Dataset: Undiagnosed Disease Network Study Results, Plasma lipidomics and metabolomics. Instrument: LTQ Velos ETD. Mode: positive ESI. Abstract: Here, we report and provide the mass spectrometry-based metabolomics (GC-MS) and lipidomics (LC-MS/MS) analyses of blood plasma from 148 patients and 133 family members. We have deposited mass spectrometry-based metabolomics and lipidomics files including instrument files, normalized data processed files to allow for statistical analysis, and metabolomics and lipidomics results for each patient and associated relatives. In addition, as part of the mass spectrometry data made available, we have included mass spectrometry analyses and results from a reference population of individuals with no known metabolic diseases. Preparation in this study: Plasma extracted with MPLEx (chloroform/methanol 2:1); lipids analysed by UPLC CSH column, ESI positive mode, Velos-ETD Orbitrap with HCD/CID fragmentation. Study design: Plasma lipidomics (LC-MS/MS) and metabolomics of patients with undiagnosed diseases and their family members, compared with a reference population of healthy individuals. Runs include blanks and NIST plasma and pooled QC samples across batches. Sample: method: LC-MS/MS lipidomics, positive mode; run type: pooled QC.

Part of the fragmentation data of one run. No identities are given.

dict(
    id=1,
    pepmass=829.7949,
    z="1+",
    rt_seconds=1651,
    mz_array=[95.085, 109.101, 225.221, 272.296, 523.471, 570.546],
    intensity_array=[61, 44, 104, 74, 475, 1000]
)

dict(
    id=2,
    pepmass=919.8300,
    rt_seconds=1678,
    mz_array=[339.347, 550.863, 551.778, 552.515, 565.502, 577.588, 603.560, 605.811, 607.792, 608.550, 613.537, 614.675, 615.553, 617.588, 618.609, 619.807, 620.710, 622.549, 625.605, 627.501, 631.597, 635.542, 636.685, 637.589, 638.560, 649.439, 650.596, 651.559, 656.706, 664.736, 677.489, 681.696, 824.527, 901.897, 902.779, 903.494],
    intensity_array=[161, 151, 174, 257, 217, 615, 466, 204, 355, 155, 440, 259, 247, 278, 333, 329, 676, 278, 204, 219, 247, 778, 471, 642, 186, 494, 202, 192, 151, 312, 155, 206, 152, 1000, 702, 147]
)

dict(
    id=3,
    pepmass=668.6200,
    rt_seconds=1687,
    mz_array=[369.324, 370.305, 371.306, 651.523],
    intensity_array=[268, 1000, 570, 69]
)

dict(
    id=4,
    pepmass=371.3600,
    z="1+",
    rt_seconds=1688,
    mz_array=[135.077, 136.058, 147.059, 148.068, 149.052, 150.079, 161.092, 162.136, 163.115, 175.097, 176.168, 189.142, 190.107, 203.149, 204.210, 205.176, 215.151, 216.142, 217.191, 220.196, 230.182, 233.171, 234.217, 243.163, 244.207, 245.219, 248.222, 257.208, 258.242, 259.217, 260.255, 261.238, 274.257, 275.257, 288.280, 289.284],
    intensity_array=[400, 335, 420, 300, 337, 294, 457, 520, 277, 294, 362, 293, 356, 305, 467, 297, 325, 469, 251, 233, 414, 219, 398, 377, 1000, 414, 264, 227, 596, 461, 666, 341, 434, 248, 469, 330]
)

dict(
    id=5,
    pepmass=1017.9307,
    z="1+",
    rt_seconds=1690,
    mz_array=[369.250, 493.396, 565.490, 647.502, 649.484, 729.514],
    intensity_array=[1000, 66, 69, 236, 488, 43]
)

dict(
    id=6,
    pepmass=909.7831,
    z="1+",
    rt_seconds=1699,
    mz_array=[599.469, 603.500, 605.541, 606.529, 607.534, 608.552, 625.543, 626.601, 627.498, 628.479, 653.515, 909.774],
    intensity_array=[48, 38, 79, 31, 27, 31, 405, 59, 601, 73, 62, 1000]
)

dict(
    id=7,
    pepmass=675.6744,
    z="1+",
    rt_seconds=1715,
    mz_array=[274.073, 305.244, 306.248, 307.251, 370.354, 371.361, 417.984, 438.008, 464.975, 493.084, 557.621],
    intensity_array=[106, 727, 1000, 393, 195, 161, 99, 118, 102, 95, 100]
)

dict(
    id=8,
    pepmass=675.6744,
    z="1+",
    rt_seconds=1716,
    mz_array=[305.249, 306.264, 307.350, 369.337, 371.379, 655.348],
    intensity_array=[780, 1000, 488, 686, 66, 52]
)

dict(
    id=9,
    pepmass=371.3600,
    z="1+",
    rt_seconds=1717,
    mz_array=[95.056, 135.000, 136.041, 147.030, 148.000, 149.043, 150.056, 161.039, 162.037, 163.055, 175.055, 176.070, 189.075, 190.098, 202.112, 203.104, 204.090, 205.099, 206.135, 215.061, 216.103, 220.152, 230.113, 234.141, 243.132, 244.139, 246.154, 248.181, 257.180, 258.165, 259.175, 260.156, 274.174, 286.173, 288.186, 314.235],
    intensity_array=[214, 388, 271, 364, 276, 334, 255, 380, 385, 218, 316, 297, 282, 338, 213, 262, 381, 209, 230, 355, 484, 250, 325, 313, 472, 1000, 226, 254, 218, 663, 350, 724, 585, 217, 524, 252]
)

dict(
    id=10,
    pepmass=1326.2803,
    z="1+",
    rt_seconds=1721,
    mz_array=[673.768, 675.804, 1194.776, 1237.573, 1260.784, 1280.059, 1290.846, 1293.941, 1294.915, 1295.977, 1297.865, 1308.147, 1309.025],
    intensity_array=[592, 500, 910, 302, 339, 138, 635, 258, 189, 1000, 363, 710, 365]
)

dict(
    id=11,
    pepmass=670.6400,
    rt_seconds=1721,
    mz_array=[165.133, 247.259, 303.231, 370.433, 371.380, 652.468, 653.621],
    intensity_array=[45, 59, 1000, 500, 313, 174, 123]
)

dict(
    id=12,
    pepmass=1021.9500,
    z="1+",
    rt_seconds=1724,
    mz_array=[259.002, 363.374, 368.236, 369.262, 370.243, 371.293, 639.572, 650.547, 651.589, 652.585, 653.606, 690.609, 691.648, 692.607, 698.630, 699.627, 705.584, 718.582, 719.595, 724.628, 725.556, 731.668, 732.653, 733.572, 737.887, 738.608, 739.591, 744.626, 745.682, 746.731, 758.640, 759.676, 812.758, 963.838, 1003.877, 1004.707],
    intensity_array=[84, 75, 77, 1000, 949, 282, 49, 211, 222, 428, 355, 106, 121, 66, 85, 97, 107, 54, 111, 98, 88, 57, 229, 127, 112, 267, 527, 58, 120, 55, 67, 82, 119, 54, 62, 95]
)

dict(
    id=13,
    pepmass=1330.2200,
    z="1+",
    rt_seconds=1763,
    mz_array=[675.607, 676.522, 677.642, 799.595, 815.702, 855.559, 919.093, 924.848, 996.205, 1057.828, 1062.943, 1162.630, 1193.369, 1198.646, 1210.038, 1213.758, 1227.159, 1229.779, 1232.292, 1268.556, 1269.756, 1270.777, 1271.741, 1276.698, 1277.536, 1279.492, 1283.042, 1283.903, 1284.838, 1286.242, 1294.795, 1298.162, 1311.877, 1312.926, 1313.677, 1314.491],
    intensity_array=[159, 360, 125, 80, 97, 92, 83, 273, 290, 108, 97, 148, 67, 273, 146, 167, 130, 76, 137, 163, 351, 225, 200, 63, 71, 64, 122, 317, 211, 238, 65, 173, 1000, 921, 80, 130]
)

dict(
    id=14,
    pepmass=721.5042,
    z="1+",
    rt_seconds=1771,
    mz_array=[267.336, 271.267, 293.334, 351.323, 352.292, 353.292, 371.182, 395.992, 397.421, 441.485, 442.130, 469.329, 546.150, 575.200, 581.377, 595.418, 597.587, 603.577, 608.486, 614.149, 622.749, 632.341, 636.619, 656.821, 661.413, 662.770, 663.582, 664.335, 678.257, 685.624, 687.601, 703.512, 704.423, 705.511, 712.637],
    intensity_array=[42, 59, 96, 228, 283, 139, 43, 42, 81, 47, 85, 76, 63, 197, 62, 187, 285, 56, 55, 99, 91, 55, 224, 101, 281, 83, 217, 127, 61, 114, 88, 1000, 146, 86, 72]
)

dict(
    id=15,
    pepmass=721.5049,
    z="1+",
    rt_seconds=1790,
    mz_array=[159.032, 302.182, 343.110, 351.208, 352.359, 353.255, 361.143, 371.112, 389.191, 397.229, 443.275, 465.199, 490.119, 527.707, 586.451, 590.267, 595.344, 597.584, 605.751, 622.551, 635.541, 636.426, 637.044, 660.923, 661.826, 662.525, 663.917, 675.565, 683.885, 684.744, 685.604, 686.644, 702.661, 703.370, 704.481, 705.246],
    intensity_array=[152, 189, 94, 386, 347, 338, 147, 111, 131, 565, 107, 86, 99, 110, 122, 97, 257, 243, 156, 234, 320, 823, 241, 106, 345, 305, 510, 207, 143, 146, 192, 93, 566, 1000, 756, 261]
)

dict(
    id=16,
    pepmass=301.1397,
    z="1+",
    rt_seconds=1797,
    mz_array=[102.012, 107.064, 107.961, 151.887, 178.860, 197.957, 203.261, 205.084, 225.217, 230.191, 242.102, 242.917, 244.225, 245.079, 256.270, 261.301, 283.320, 284.293, 285.225, 293.090],
    intensity_array=[176, 68, 58, 152, 199, 140, 273, 113, 317, 55, 1000, 60, 89, 393, 112, 117, 61, 333, 689, 170]
)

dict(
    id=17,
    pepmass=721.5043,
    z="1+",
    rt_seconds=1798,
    mz_array=[105.997, 176.894, 176.904, 235.803, 322.791, 411.400, 433.233, 483.581, 525.958, 597.496],
    intensity_array=[918, 756, 760, 792, 829, 952, 842, 963, 930, 1000]
)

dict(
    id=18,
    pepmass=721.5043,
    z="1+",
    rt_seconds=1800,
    mz_array=[205.119, 245.305, 351.244, 352.356, 397.301, 411.409, 437.250, 505.520, 516.496, 533.675, 537.257, 581.925, 584.694, 586.065, 595.414, 597.506, 604.374, 605.191, 609.493, 616.901, 619.182, 634.075, 635.512, 636.371, 637.151, 639.193, 658.705, 661.572, 663.075, 663.677, 664.476, 677.591, 679.060, 685.605, 703.646, 704.379],
    intensity_array=[216, 111, 181, 659, 457, 138, 101, 234, 198, 279, 154, 139, 144, 342, 676, 748, 262, 242, 216, 124, 151, 102, 209, 408, 204, 321, 173, 1000, 787, 162, 242, 180, 136, 153, 696, 715]
)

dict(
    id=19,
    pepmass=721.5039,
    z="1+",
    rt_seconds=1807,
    mz_array=[294.193, 296.689, 351.101, 352.222, 353.235, 354.269, 384.358, 397.343, 398.364, 485.546, 531.407, 533.596, 579.139, 582.123, 594.765, 595.611, 597.469, 599.403, 604.969, 619.285, 631.539, 634.326, 636.228, 658.541, 661.303, 663.290, 664.548, 675.643, 676.413, 677.376, 678.807, 685.931, 691.467, 694.507, 703.257, 704.321],
    intensity_array=[125, 150, 196, 227, 193, 125, 88, 300, 86, 91, 150, 145, 92, 164, 397, 430, 498, 139, 208, 82, 133, 198, 793, 117, 253, 320, 235, 207, 97, 177, 276, 297, 99, 208, 1000, 549]
)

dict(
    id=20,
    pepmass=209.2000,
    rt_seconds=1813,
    mz_array=[100.087, 139.055, 148.904, 153.097, 166.198, 166.993, 167.867, 182.169, 189.977, 190.970],
    intensity_array=[91, 350, 1000, 59, 91, 378, 52, 453, 52, 617]
)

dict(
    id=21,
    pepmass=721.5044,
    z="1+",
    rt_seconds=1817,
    mz_array=[260.228, 276.794, 284.143, 351.124, 352.330, 353.262, 369.336, 397.292, 415.331, 443.034, 496.345, 513.211, 539.431, 569.543, 581.363, 595.367, 596.562, 597.462, 601.599, 603.183, 620.602, 621.382, 634.830, 636.322, 637.026, 642.417, 661.600, 662.591, 663.377, 664.107, 695.012, 702.081, 702.705, 703.589, 704.544, 705.436],
    intensity_array=[158, 130, 212, 223, 192, 356, 164, 216, 108, 299, 147, 106, 88, 91, 125, 298, 161, 259, 154, 136, 107, 123, 128, 748, 419, 99, 730, 449, 554, 132, 103, 319, 437, 1000, 198, 107]
)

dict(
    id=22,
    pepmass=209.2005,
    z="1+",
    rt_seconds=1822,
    mz_array=[100.107, 139.027, 149.030, 152.122, 153.135, 166.956, 167.980, 182.199, 190.971],
    intensity_array=[79, 381, 1000, 56, 103, 620, 51, 396, 705]
)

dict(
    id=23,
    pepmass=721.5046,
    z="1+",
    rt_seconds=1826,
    mz_array=[165.085, 280.286, 352.370, 371.324, 397.223, 406.921, 429.342, 441.768, 511.594, 543.921, 552.621, 579.329, 581.599, 586.991, 594.493, 595.427, 597.471, 601.976, 624.439, 634.001, 636.353, 637.067, 643.683, 661.535, 662.360, 663.598, 666.526, 668.533, 673.803, 678.131, 684.783, 685.659, 702.477, 703.554, 704.388, 711.432],
    intensity_array=[88, 120, 129, 107, 231, 101, 101, 179, 95, 99, 125, 94, 106, 148, 103, 113, 612, 197, 206, 101, 420, 271, 108, 395, 254, 576, 100, 106, 287, 88, 130, 190, 332, 1000, 810, 119]
)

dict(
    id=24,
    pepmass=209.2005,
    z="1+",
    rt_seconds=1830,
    mz_array=[100.122, 139.095, 148.966, 152.195, 163.140, 167.029, 167.904, 182.198, 190.997, 192.106],
    intensity_array=[166, 370, 1000, 55, 40, 413, 61, 379, 721, 50]
)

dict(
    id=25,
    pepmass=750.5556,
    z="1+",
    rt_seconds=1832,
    mz_array=[607.471, 626.495, 652.365, 663.353, 692.574, 732.232, 733.579, 750.546],
    intensity_array=[129, 87, 43, 1000, 158, 108, 63, 344]
)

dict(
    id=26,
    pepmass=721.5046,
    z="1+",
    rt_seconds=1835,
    mz_array=[217.252, 293.212, 302.916, 325.257, 351.340, 397.386, 425.206, 443.188, 454.183, 493.224, 528.445, 537.579, 581.285, 583.202, 585.406, 591.435, 594.472, 595.273, 597.412, 605.047, 609.696, 616.709, 621.674, 623.602, 636.265, 639.484, 661.459, 662.075, 663.494, 674.421, 677.651, 685.702, 686.548, 702.553, 703.517, 704.674],
    intensity_array=[109, 87, 407, 76, 102, 182, 96, 146, 111, 87, 72, 237, 296, 86, 105, 69, 94, 181, 483, 94, 207, 76, 87, 172, 370, 157, 400, 176, 192, 106, 200, 253, 123, 215, 1000, 679]
)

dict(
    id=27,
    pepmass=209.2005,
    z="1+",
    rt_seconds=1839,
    mz_array=[139.055, 148.919, 152.050, 166.959, 182.157, 191.093],
    intensity_array=[309, 1000, 55, 471, 395, 752]
)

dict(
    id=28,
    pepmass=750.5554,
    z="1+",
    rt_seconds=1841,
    mz_array=[322.273, 607.562, 614.254, 626.614, 663.313, 664.191, 665.396, 668.051, 690.782, 692.433, 707.517, 732.606, 733.481],
    intensity_array=[44, 294, 45, 166, 1000, 75, 54, 87, 96, 179, 40, 83, 80]
)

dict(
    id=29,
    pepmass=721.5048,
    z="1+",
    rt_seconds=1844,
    mz_array=[303.177, 307.689, 341.363, 347.364, 353.303, 397.307, 450.429, 470.445, 493.490, 494.431, 501.555, 504.456, 563.377, 571.013, 576.732, 578.872, 580.544, 595.344, 597.539, 600.932, 603.427, 604.776, 605.653, 631.376, 636.315, 637.204, 661.322, 662.376, 663.749, 675.165, 685.610, 702.669, 703.533, 704.584, 705.609, 712.116],
    intensity_array=[105, 80, 101, 138, 134, 271, 129, 135, 150, 84, 84, 84, 124, 81, 86, 322, 150, 193, 433, 97, 94, 169, 185, 204, 582, 104, 456, 80, 335, 165, 90, 414, 1000, 635, 93, 90]
)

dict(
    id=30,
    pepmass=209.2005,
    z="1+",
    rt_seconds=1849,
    mz_array=[100.126, 139.101, 148.949, 153.162, 167.056, 168.086, 182.155, 191.091],
    intensity_array=[114, 342, 1000, 91, 371, 40, 410, 462]
)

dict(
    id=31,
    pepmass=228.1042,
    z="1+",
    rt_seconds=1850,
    mz_array=[86.089, 100.124, 128.144, 134.018, 167.910, 168.875, 170.061, 182.021, 186.078, 186.916, 193.154, 210.162, 211.108],
    intensity_array=[78, 183, 72, 44, 616, 42, 223, 201, 648, 1000, 383, 384, 309]
)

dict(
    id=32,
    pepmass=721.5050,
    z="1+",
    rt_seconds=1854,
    mz_array=[295.209, 302.193, 356.266, 397.221, 440.397, 443.060, 451.466, 476.406, 493.238, 516.517, 529.654, 533.388, 545.367, 546.358, 572.393, 576.444, 594.275, 595.307, 597.454, 598.559, 599.695, 605.147, 621.354, 636.224, 637.017, 639.104, 661.343, 662.605, 663.619, 675.910, 685.486, 702.854, 704.034, 704.644, 705.823, 718.444],
    intensity_array=[139, 94, 126, 943, 95, 127, 147, 185, 92, 123, 94, 138, 103, 110, 121, 142, 506, 472, 545, 134, 156, 215, 90, 805, 468, 158, 1000, 252, 506, 109, 544, 943, 940, 159, 284, 146]
)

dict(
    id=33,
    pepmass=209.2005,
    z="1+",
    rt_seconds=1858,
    mz_array=[100.045, 139.056, 148.939, 153.124, 167.069, 167.966, 182.165, 191.015],
    intensity_array=[162, 355, 1000, 100, 539, 64, 408, 905]
)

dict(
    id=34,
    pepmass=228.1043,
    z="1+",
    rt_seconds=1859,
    mz_array=[80.970, 100.047, 123.106, 128.060, 129.097, 142.184, 145.879, 162.018, 167.025, 167.977, 170.044, 172.039, 186.094, 187.022, 191.823, 210.186, 211.191],
    intensity_array=[112, 93, 67, 56, 105, 121, 97, 178, 66, 1000, 334, 105, 159, 862, 52, 495, 788]
)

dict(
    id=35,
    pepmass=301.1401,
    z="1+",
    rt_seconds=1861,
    mz_array=[141.991, 171.029, 185.105, 189.005, 191.120, 240.293, 241.060, 245.061, 259.026, 269.298, 283.313],
    intensity_array=[52, 67, 153, 133, 138, 268, 171, 1000, 99, 55, 53]
)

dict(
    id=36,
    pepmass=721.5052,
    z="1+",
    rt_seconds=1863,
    mz_array=[201.878, 311.269, 351.185, 352.199, 383.205, 397.279, 411.132, 442.527, 454.249, 479.458, 489.063, 520.246, 529.110, 538.492, 547.260, 580.755, 593.370, 594.334, 595.403, 597.562, 603.022, 603.987, 605.226, 617.765, 622.551, 623.607, 636.306, 647.307, 660.802, 663.194, 663.853, 676.568, 685.610, 702.536, 703.509, 704.398],
    intensity_array=[190, 228, 287, 372, 207, 547, 147, 215, 264, 411, 772, 178, 192, 168, 225, 1000, 180, 463, 908, 499, 356, 354, 278, 213, 235, 168, 389, 158, 678, 635, 265, 225, 249, 545, 356, 775]
)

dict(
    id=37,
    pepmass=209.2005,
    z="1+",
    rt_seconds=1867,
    mz_array=[100.064, 139.149, 148.965, 167.050, 182.144, 190.932],
    intensity_array=[92, 201, 1000, 533, 406, 644]
)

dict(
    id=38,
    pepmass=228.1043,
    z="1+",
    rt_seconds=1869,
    mz_array=[86.098, 95.115, 102.106, 109.914, 124.050, 137.063, 143.177, 166.837, 167.978, 170.124, 182.150, 185.878, 186.889, 193.149, 210.198, 211.080],
    intensity_array=[138, 85, 64, 66, 56, 61, 143, 47, 1000, 544, 454, 616, 714, 183, 239, 614]
)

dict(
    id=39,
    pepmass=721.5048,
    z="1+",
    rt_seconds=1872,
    mz_array=[184.227, 191.225, 301.300, 323.878, 351.389, 390.850, 397.270, 415.340, 455.279, 483.551, 507.234, 530.393, 553.411, 579.229, 581.354, 583.960, 594.610, 595.425, 597.425, 605.163, 617.432, 633.610, 635.089, 636.117, 636.827, 639.683, 661.690, 662.814, 663.549, 677.705, 679.041, 683.552, 685.580, 702.669, 703.413, 704.480],
    intensity_array=[166, 197, 126, 124, 157, 126, 973, 137, 127, 408, 129, 297, 123, 137, 200, 128, 349, 1000, 315, 508, 125, 178, 195, 682, 221, 168, 827, 576, 437, 151, 385, 290, 472, 504, 534, 447]
)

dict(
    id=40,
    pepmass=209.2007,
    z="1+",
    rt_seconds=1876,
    mz_array=[100.135, 138.137, 139.089, 149.063, 151.964, 152.962, 167.009, 167.978, 182.193, 190.919],
    intensity_array=[130, 54, 361, 1000, 51, 46, 369, 42, 453, 689]
)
